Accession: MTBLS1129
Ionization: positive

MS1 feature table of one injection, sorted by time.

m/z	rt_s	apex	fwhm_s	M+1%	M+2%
433.981	169	7.7e3	3	54	-
434.235	169	7.5e3	3	-	-
215.092	169	4.8e3	30	-	-
590.956	169	3.3e3	3	116	-
476.305	170	1.2e4	2	19	-
231.910	170	5.6e3	3	-	-
481.262	170	6.9e3	2	-	-
344.873	171	3.4e3	5	-	-
282.907	171	3.6e3	10	-	-
601.983	171	3.1e3	3	104	-
451.739	171	3.0e3	2	-	-
451.990	171	3.0e3	2	-	-
400.180	172	3.1e3	2	-	-
236.992	172	3.1e3	4	-	-
271.916	172	3.0e3	4	-	-
239.966	172	9.9e3	6	-	-
554.263	172	5.5e3	2	80	-
847.899	172	4.4e3	2	93	-
538.528	172	4.4e3	3	-	-
594.614	172	1.1e4	2	89	-
578.250	172	4.6e3	2	92	-
434.192	172	4.3e3	2	-	-
538.278	172	3.9e3	2	71	-
433.941	172	3.7e3	2	59	-
552.782	172	3.2e3	3	42	-
469.750	172	2.4e4	2	-	-
469.501	172	2.4e4	2	54	-
470.250	172	5.2e3	3	-	-
531.254	172	3.5e3	3	74	-
478.986	172	3.1e3	2	-	-
785.392	173	1.9e4	2	90	-
393.955	173	1.7e4	3	-	-
625.664	173	1.2e4	3	113	-
402.687	173	1.2e4	2	43	-
536.580	173	1.2e4	3	96	-
474.909	173	1.2e4	2	84	-
402.940	173	1.1e4	3	-	-
804.366	173	4.6e3	3	128	-
549.230	173	3.4e3	2	98	-
525.532	173	3.0e3	2	-	-
796.385	173	2.9e3	2	82	-
360.187	173	9.9e3	3	55	-
539.779	173	9.5e3	3	55	-
394.202	173	4.1e3	2	-	-
516.311	173	3.3e3	2	-	-
886.527	173	3.1e3	2	-	-
580.827	173	2.9e3	2	-	-
637.866	173	9.1e3	3	77	-
531.793	173	5.2e3	3	65	-
659.846	173	4.2e3	3	91	-
648.851	173	3.1e3	3	62	-
407.457	174	6.0e3	3	51	-
407.709	174	4.8e3	3	-	-
542.937	174	3.0e3	2	98	-
520.331	174	7.8e3	2	-	-
462.743	174	4.4e3	2	58	-
445.256	175	3.1e3	3	33	-
274.968	175	3.6e3	2	-	-
572.816	176	6.6e3	2	63	-
415.734	176	3.1e3	3	50	-
271.920	176	3.1e3	3	-	-
304.214	176	5.6e3	2	-	-
583.798	176	3.5e3	3	-	-
394.860	176	3.4e3	4	-	-
532.618	176	2.3e4	3	84	-
165.047	176	4.4e3	37	-	-
564.319	176	4.1e3	2	70	-
798.425	176	3.7e3	3	92	-
541.286	177	3.9e3	2	52	-
400.240	177	1.1e4	2	70	-
599.853	177	8.2e3	2	64	-
514.802	177	4.4e3	2	69	-
465.238	177	3.0e3	2	67	-
448.214	177	1.8e4	3	63	-
671.813	177	6.6e3	2	33	-
610.844	177	5.8e3	3	29	-
433.968	177	4.5e3	3	50	-
434.220	177	4.5e3	3	31	-
611.354	177	3.6e3	3	46	-
460.860	177	3.0e3	3	72	-
448.210	178	1.7e4	3	66	-
282.903	178	3.8e3	4	-	-
571.330	178	3.4e3	2	-	-
239.966	178	9.4e3	3	-	-
344.875	178	3.4e3	7	-	-
239.969	178	1.0e4	6	-	-
272.936	178	9.1e3	3	-	-
186.036	178	3.1e3	119	-	-
564.359	178	5.3e3	2	23	-
705.846	179	4.2e3	2	72	-
274.965	179	3.7e3	5	-	-
956.736	179	3.7e3	4	-	-
956.592	179	3.7e3	3	-	-
167.549	179	3.6e3	58	-	-
956.881	179	3.2e3	4	-	-
612.313	179	1.3e4	2	-	-
611.968	179	1.1e4	2	21	-
459.983	179	4.7e3	3	-	-
459.229	180	2.2e4	2	54	-
459.478	180	2.2e4	2	-	-
236.999	180	3.1e3	7	-	-
468.967	180	3.0e3	3	-	-
436.752	180	7.6e3	2	31	-
437.253	180	7.1e3	3	33	-
612.636	180	5.6e3	3	-	-
183.185	180	4.5e3	3	-	-
665.001	180	3.1e3	3	71	-
198.941	181	1.7e4	1	-	-
318.878	181	1.2e4	2	-	-
194.154	181	1.1e4	172	8	-
88.023	181	8.3e3	1	-	-
280.098	181	7.2e3	2	-	-
101.950	181	6.6e3	2	-	-
468.714	181	6.6e3	3	-	-
100.112	181	6.1e3	2	-	-
275.983	181	3.1e3	4	-	-
146.029	181	3.1e3	58	-	-
282.907	181	4.1e3	18	-	-
176.554	181	3.7e3	136	-	-
236.073	181	3.2e3	4	-	-
271.916	181	3.1e3	6	-	-
129.979	181	3.1e3	85	-	-
783.852	182	2.2e4	3	75	-
257.979	182	8.9e3	30	-	-
535.552	182	8.3e3	3	77	-
608.385	182	3.6e3	2	-	-
652.026	182	3.1e3	3	109	-
167.549	183	3.4e3	58	-	-
719.377	184	2.9e3	5	73	-
689.116	184	4.8e3	3	-	-
540.041	184	4.1e3	3	-	-
539.792	184	4.1e3	3	79	-
520.268	184	3.6e3	3	89	-
587.795	184	3.0e3	3	54	-
239.969	184	9.9e3	5	-	-
689.312	184	4.0e3	3	-	-
689.515	184	3.5e3	2	-	-
861.382	184	3.2e3	2	62	-
725.384	185	4.3e3	5	67	-
817.938	185	3.0e3	3	105	-
551.696	185	3.0e3	3	-	-
481.234	185	1.2e4	2	69	-
272.936	185	9.0e3	3	-	-
557.654	185	4.8e3	3	-	-
274.965	185	3.7e3	24	-	-
484.245	185	2.9e3	2	-	-
627.643	185	3.8e3	3	97	-
721.352	185	3.7e3	3	50	-
834.977	185	3.2e3	3	88	-
271.916	185	2.9e3	2	-	-
556.991	185	1.1e4	3	90	-
491.260	185	4.5e3	3	71	-
558.275	185	3.5e3	2	78	-
674.903	186	5.2e3	3	-	-
843.374	186	3.5e3	3	84	-
675.303	186	3.3e3	2	-	-
675.104	186	4.1e3	2	-	-
843.628	186	3.6e3	3	59	-
442.760	186	3.5e3	3	63	-
443.012	187	3.6e3	3	-	-
726.340	187	1.9e4	3	77	-
497.546	187	4.2e3	3	49	-
548.053	187	3.2e3	2	-	-
614.350	187	3.7e3	2	78	-
506.268	187	2.9e3	3	66	-
422.552	188	7.0e3	2	57	-
633.325	188	5.7e3	2	66	-
489.735	188	3.2e3	2	-	-
506.517	188	3.2e3	2	-	-
218.977	188	3.1e3	3	-	-
471.761	188	3.8e3	3	-	-
273.166	189	1.6e4	2	13	-
717.573	189	3.2e3	4	-	-
545.002	189	5.0e3	2	83	-
726.668	189	4.8e3	3	-	-
727.000	189	3.1e3	3	-	-
889.979	189	3.1e3	3	-	-
890.121	189	2.9e3	2	-	-
229.139	189	1.0e4	7	17	-
545.253	189	6.1e3	3	-	-
173.080	189	3.3e3	4	-	-
274.968	189	3.2e3	3	-	-
260.185	189	3.0e3	3	-	-
239.088	190	2.0e4	3	-	-
217.107	190	6.4e3	4	-	-
358.714	190	5.7e3	2	40	-
239.966	190	1.0e4	11	-	-
241.105	191	2.3e4	2	-	-
216.950	191	3.1e3	22	-	-
256.954	192	3.2e3	62	-	-
272.933	192	9.4e3	11	-	-
188.069	192	3.0e3	4	-	-
286.227	193	2.4e4	2	36	-
503.785	193	4.4e3	3	33	-
503.534	193	3.4e3	2	-	-
430.242	193	1.2e4	3	21	-
199.188	193	3.9e3	95	-	-
431.706	195	3.3e3	2	50	-
791.416	195	3.2e3	3	72	-
633.538	195	3.1e3	2	-	-
